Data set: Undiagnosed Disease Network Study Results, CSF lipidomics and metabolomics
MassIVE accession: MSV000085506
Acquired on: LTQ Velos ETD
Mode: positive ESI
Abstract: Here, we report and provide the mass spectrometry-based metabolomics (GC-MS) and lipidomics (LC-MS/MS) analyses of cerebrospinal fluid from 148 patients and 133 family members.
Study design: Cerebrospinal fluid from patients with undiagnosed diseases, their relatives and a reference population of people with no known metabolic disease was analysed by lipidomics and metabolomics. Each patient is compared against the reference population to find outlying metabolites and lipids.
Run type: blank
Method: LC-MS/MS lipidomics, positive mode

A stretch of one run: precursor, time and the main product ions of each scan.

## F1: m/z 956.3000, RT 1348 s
163.061	4
223.065	4
237.080	100
238.081	40
239.077	48
240.078	8
241.073	4
311.099	4
313.097	4

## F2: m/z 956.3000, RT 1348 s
237.095	5
239.107	3
905.540	4
906.520	19
907.321	100

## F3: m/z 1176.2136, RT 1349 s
966.244	6
1039.378	6
1040.202	31
1053.174	3
1054.223	14
1127.333	9
1128.318	70
1141.811	34
1142.454	100
1144.147	22
1159.673	20
1160.316	50

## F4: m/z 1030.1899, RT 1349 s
147.066	29
149.045	100
151.042	20
221.085	56
222.086	22
225.044	21
462.952	29
536.972	28
596.937	37
597.938	32
598.936	23
730.924	65
731.923	66
732.923	81

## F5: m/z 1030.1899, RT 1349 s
908.274	6
909.181	11
996.221	42
997.208	100
1012.202	15
1013.210	28

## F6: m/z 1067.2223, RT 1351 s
311.375	31
686.985	20
697.953	44
772.120	38
817.330	38
918.490	39
937.786	52
965.092	29
968.429	50
979.182	78
980.403	70
983.258	100
1030.097	36
1049.996	69

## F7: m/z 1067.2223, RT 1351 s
411.151	21
623.516	18
841.026	21
897.617	20
905.120	45
915.436	29
921.146	15
979.203	100
982.324	37
1015.955	29
1023.370	20
1048.958	15
1049.959	17
1058.809	27

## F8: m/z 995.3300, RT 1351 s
819.105	6
832.279	5
833.162	16
905.212	6
906.239	18
907.139	100
908.247	4

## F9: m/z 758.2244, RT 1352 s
147.066	16
149.046	58
221.086	48
225.044	27
239.096	13
281.053	100
285.011	12
299.063	66
341.020	69
344.978	15
355.072	44
359.031	48
415.039	55
429.091	17

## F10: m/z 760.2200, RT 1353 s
149.046	84
221.085	57
225.044	32
281.053	100
282.053	43
283.050	38
299.063	68
341.019	61
342.020	34
343.017	38
355.072	34
359.030	42
415.039	36
417.037	40

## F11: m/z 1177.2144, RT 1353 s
954.096	5
967.217	5
968.034	10
1040.177	4
1041.180	11
1042.059	60
1056.167	12
1072.092	10
1129.981	100
1143.458	19
1144.130	75
1145.268	9
1146.116	26
1162.036	57

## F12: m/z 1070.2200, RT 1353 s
594.853	19
885.674	29
892.609	17
908.060	8
942.465	11
951.459	19
982.077	65
985.289	29
1024.670	10
1032.647	30
1046.728	11
1052.987	30
1054.244	100
1055.115	11

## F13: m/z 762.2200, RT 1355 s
149.045	100
221.085	52
225.044	34
281.052	81
282.053	58
283.050	75
299.063	54
300.063	38
301.060	50
341.019	35
342.020	42
343.017	65
361.027	44
417.036	47

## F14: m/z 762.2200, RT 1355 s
281.064	67
282.060	56
283.057	84
284.013	27
429.153	21
430.100	32
431.115	56
432.100	39
433.058	21
503.081	17
504.154	48
505.108	100
506.136	97
507.120	64

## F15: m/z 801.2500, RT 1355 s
285.214	21
309.185	15
399.470	13
487.335	28
513.616	19
565.375	10
585.440	28
624.499	50
631.443	22
643.208	16
671.623	15
741.320	74
783.059	100

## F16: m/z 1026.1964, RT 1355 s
147.066	18
149.045	63
221.085	48
225.044	15
281.052	19
400.986	24
460.953	31
534.972	34
594.940	49
608.992	15
654.906	29
668.958	16
728.925	100
742.979	22

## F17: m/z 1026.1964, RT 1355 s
905.097	14
993.112	100
1009.110	29

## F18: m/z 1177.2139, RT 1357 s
953.216	5
966.382	4
967.204	8
1040.367	7
1041.262	33
1055.320	10
1070.091	3
1071.184	9
1129.114	62
1143.135	100
1143.812	6
1145.272	14
1160.206	4
1161.284	21

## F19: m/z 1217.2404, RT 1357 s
891.939	100
965.287	37
1042.392	62
1054.948	61
1074.484	83
1088.840	12
1131.175	54
1132.884	33
1133.800	44
1168.138	54
1202.419	59

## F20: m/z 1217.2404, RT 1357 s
893.209	72
925.108	42
952.369	47
1055.412	100
1085.561	42
1129.054	83
1132.340	56
1156.925	54
1159.855	36
1173.334	75
1179.788	40
1198.777	73
1201.290	43
1208.315	44

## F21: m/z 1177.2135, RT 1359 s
952.207	7
965.465	5
966.226	8
1039.414	12
1040.177	34
1054.361	9
1070.247	14
1127.517	10
1128.194	66
1141.650	22
1142.340	100
1144.138	15
1159.658	7
1160.372	13

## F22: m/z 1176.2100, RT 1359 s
951.095	5
965.142	6
1039.120	36
1053.208	9
1069.100	12
1127.097	47
1141.096	100
1142.643	3
1143.266	9
1158.729	6
1159.340	14

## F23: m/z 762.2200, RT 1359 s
281.071	26
282.096	31
283.036	77
284.082	47
285.055	36
431.133	28
432.113	31
433.123	53
434.122	19
505.204	35
506.182	50
507.130	100
508.155	57
509.121	59

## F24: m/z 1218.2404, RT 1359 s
283.921	24
878.178	42
924.511	49
983.810	77
1048.899	65
1057.261	28
1067.634	25
1070.149	27
1108.096	62
1132.005	23
1160.525	68
1169.687	68
1189.433	100
1201.722	75

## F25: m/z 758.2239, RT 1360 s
147.066	16
149.046	60
221.085	50
225.044	28
239.096	14
281.052	100
285.011	14
299.063	66
341.019	71
344.977	16
355.071	48
359.030	50
415.039	59
429.090	17

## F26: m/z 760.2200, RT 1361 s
149.045	87
221.085	61
225.044	37
281.052	100
282.053	43
283.050	39
299.063	67
341.019	63
343.017	32
355.071	32
359.030	41
361.028	31
415.039	36
417.036	41

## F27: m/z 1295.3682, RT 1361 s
281.112	11
355.097	23
356.254	15
357.145	8
429.117	37
430.127	27
431.182	12
445.264	8
503.163	26
504.163	14
505.191	9
1259.707	20
1260.776	46
1261.408	100

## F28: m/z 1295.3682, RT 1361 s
281.149	4
341.064	11
342.087	6
355.162	25
356.145	10
371.139	6
429.123	27
430.210	13
503.247	12
504.175	11
1244.308	4
1258.084	7
1259.112	22
1260.235	100

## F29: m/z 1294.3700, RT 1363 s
281.116	13
325.053	4
341.069	8
355.025	38
359.144	4
371.223	12
429.131	44
445.182	10
503.173	25
577.163	7
1037.228	3
1242.534	6
1258.370	29
1259.383	100

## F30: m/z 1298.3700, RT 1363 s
355.072	26
356.039	9
357.115	17
429.058	23
429.864	9
431.162	21
503.097	12
504.089	9
505.178	15
579.078	8
1247.314	9
1260.651	9
1262.236	53
1263.271	100

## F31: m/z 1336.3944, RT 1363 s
679.675	42
829.435	34
1070.608	23
1086.194	52
1174.114	24
1211.595	11
1228.510	30
1247.115	33
1248.320	100
1302.191	50

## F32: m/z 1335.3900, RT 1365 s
1038.851	39
1113.383	47
1127.772	25
1159.191	31
1165.857	32
1173.375	45
1185.379	22
1245.433	41
1246.315	19
1247.184	100
1247.812	43
1284.320	33
1300.757	26
1317.325	55

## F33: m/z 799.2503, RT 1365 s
98.077	75
162.984	80
191.155	77
295.694	85
352.951	81
383.890	86
452.774	100
488.816	73
649.934	85

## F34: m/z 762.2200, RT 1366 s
281.020	48
282.151	41
283.074	100
285.083	18
300.991	16
343.159	16
431.079	40
432.090	38
433.089	34
504.156	24
505.129	99
506.087	78
507.114	78
745.023	27

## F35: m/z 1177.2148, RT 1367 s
892.234	5
968.220	9
1042.240	15
1056.230	6
1057.038	3
1071.209	4
1072.342	4
1129.665	4
1130.309	46
1144.074	37
1145.586	6
1146.417	17
1162.119	100
1162.906	5

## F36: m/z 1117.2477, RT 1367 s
771.256	9
907.195	32
981.180	47
994.375	16
995.223	100
1011.095	16
1030.192	12
1068.491	14
1069.326	97
1076.015	9
1083.263	29
1085.323	37
1100.988	99
1101.910	11

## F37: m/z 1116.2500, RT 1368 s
697.125	5
905.228	15
954.117	5
979.166	31
992.330	10
993.213	100
1009.266	16
1028.215	12
1066.544	11
1067.305	80
1074.869	7
1081.200	38
1083.253	44
1099.047	93

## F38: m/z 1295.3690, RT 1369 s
327.002	7
355.224	19
357.130	4
374.317	4
429.161	26
430.233	8
431.173	4
503.240	10
504.208	7
505.235	8
725.935	4
799.294	4
1258.311	4
1261.247	100

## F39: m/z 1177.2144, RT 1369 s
1041.101	14
1055.134	7
1071.148	18
1128.533	17
1129.268	22
1142.667	8
1143.332	21
1144.600	9
1145.285	23
1159.841	4
1161.138	100
1161.982	5
1169.650	4

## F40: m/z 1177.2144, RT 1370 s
959.905	4
1015.088	4
1040.161	20
1054.273	5
1069.575	6
1070.308	7
1089.181	6
1127.622	6
1128.265	57
1142.228	30
1143.905	13
1144.570	6
1159.583	32
1160.273	100

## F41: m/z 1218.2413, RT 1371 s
523.352	13
835.486	25
888.326	9
969.120	16
1057.270	36
1107.614	24
1115.079	45
1117.787	6
1131.264	100
1161.184	42

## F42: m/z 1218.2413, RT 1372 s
774.378	39
847.560	20
892.312	14
919.893	11
1058.839	15
1068.818	7
1088.844	44
1098.968	21
1116.816	14
1130.178	100
1158.650	11
1179.970	30
1201.848	24

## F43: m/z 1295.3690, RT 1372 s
267.161	21
354.773	42
371.037	16
429.140	31
430.144	14
504.388	15
520.267	14
577.247	14
1109.964	27
1238.020	17
1258.285	22
1259.878	100
1260.656	35
1279.026	22

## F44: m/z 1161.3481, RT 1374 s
282.033	15
355.195	33
429.128	27
430.111	10
446.042	7
503.301	11
579.049	10
651.978	16
1055.820	7
1097.143	9
1111.230	8
1112.277	21
1113.300	100
1127.322	15

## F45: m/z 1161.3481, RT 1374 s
280.965	16
342.017	12
355.167	39
356.239	23
371.040	11
372.133	14
429.082	100
430.150	37
503.035	20
504.223	10
519.069	14
1111.469	60
1112.305	94
1126.327	54

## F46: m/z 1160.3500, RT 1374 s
341.147	13
355.188	70
371.228	9
429.174	97
445.205	9
503.107	27
577.145	8
651.229	7
889.356	4
1095.360	7
1109.728	20
1110.808	56
1111.486	100
1125.469	21

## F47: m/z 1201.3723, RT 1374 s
624.300	40
906.106	30
978.748	10
1039.807	44
1096.545	8
1113.373	19
1114.180	100
1117.397	16
1140.188	14
1142.268	25
1143.212	22
1152.803	18
1184.036	23
1184.949	36

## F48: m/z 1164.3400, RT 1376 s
355.078	9
356.111	9
357.135	18
373.128	8
430.232	8
431.191	7
504.066	9
505.348	12
1098.982	7
1113.503	17
1114.399	34
1115.404	100
1127.665	6
1129.336	30

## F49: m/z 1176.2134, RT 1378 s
429.242	42
441.132	24
638.407	27
647.500	36
742.320	47
794.504	37
969.123	47
985.200	36
1053.320	69
1070.336	100
1128.150	32
1142.343	31
1144.433	46
1160.383	58

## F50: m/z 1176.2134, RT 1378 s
267.919	29
341.009	24
429.251	25
436.262	22
475.174	31
549.749	20
944.819	19
951.049	36
1013.956	37
1069.220	61
1087.954	63
1126.442	41
1141.351	100
1159.103	33

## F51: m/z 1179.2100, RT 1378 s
355.983	18
824.626	29
839.312	12
971.292	91
1014.673	83
1020.988	58
1072.169	46
1121.511	43
1130.158	43
1144.583	100
1161.814	93

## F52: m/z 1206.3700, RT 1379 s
354.955	53
381.344	71
881.838	46
1029.118	57
1055.297	53
1101.194	43
1102.023	100
1117.137	45
1143.359	45
1149.114	58
1162.390	58
1187.786	55
1189.046	59
1191.483	72

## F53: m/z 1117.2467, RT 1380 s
355.236	5
980.283	7
981.244	18
993.167	5
995.206	20
1010.080	11
1011.226	27
1060.385	4
1069.196	63
1074.909	5
1083.136	100
1085.243	27
1099.960	16
1101.080	28

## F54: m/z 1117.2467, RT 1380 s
906.105	9
978.927	5
980.073	15
994.285	23
1008.988	9
1010.114	52
1029.186	7
1068.192	39
1075.915	5
1081.379	13
1082.204	100
1084.169	13
1099.420	7
1100.272	55

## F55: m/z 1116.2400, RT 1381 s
891.386	5
919.388	6
953.194	4
954.290	6
979.287	23
993.193	23
1008.106	3
1009.259	51
1027.505	4
1028.216	22
1067.263	45
1081.195	100
1083.329	16
1099.099	64

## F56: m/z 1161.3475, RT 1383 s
298.954	13
355.229	19
357.135	11
428.944	39
430.132	21
445.281	23
504.179	13
805.195	11
999.112	17
1012.171	14
1026.392	11
1112.059	50
1113.217	100
1127.457	32

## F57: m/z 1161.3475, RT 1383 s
341.040	36
355.206	60
356.117	47
429.025	28
504.130	48
756.097	22
868.573	25
881.552	20
939.024	25
1011.486	24
1110.479	27
1111.446	78
1112.367	100
1126.389	24

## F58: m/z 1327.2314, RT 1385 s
1100.054	6
1101.156	17
1115.157	20
1131.045	9
1188.557	14
1189.213	45
1203.230	22
1205.009	62
1220.460	17
1221.282	50
1277.053	100
1277.736	8
1292.651	22
1293.290	90

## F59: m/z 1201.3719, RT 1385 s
281.040	16
979.028	11
1013.798	9
1040.284	34
1051.886	12
1087.733	13
1113.157	21
1114.190	100
1125.428	13
1142.432	13
1147.492	8
1152.964	10
1184.214	20
1185.025	18

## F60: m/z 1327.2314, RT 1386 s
1100.353	13
1114.089	11
1174.447	9
1187.407	8
1188.250	69
1202.286	5
1204.276	33
1219.698	14
1220.411	24
1262.320	5
1275.360	20
1276.333	92
1290.454	8
1292.137	100
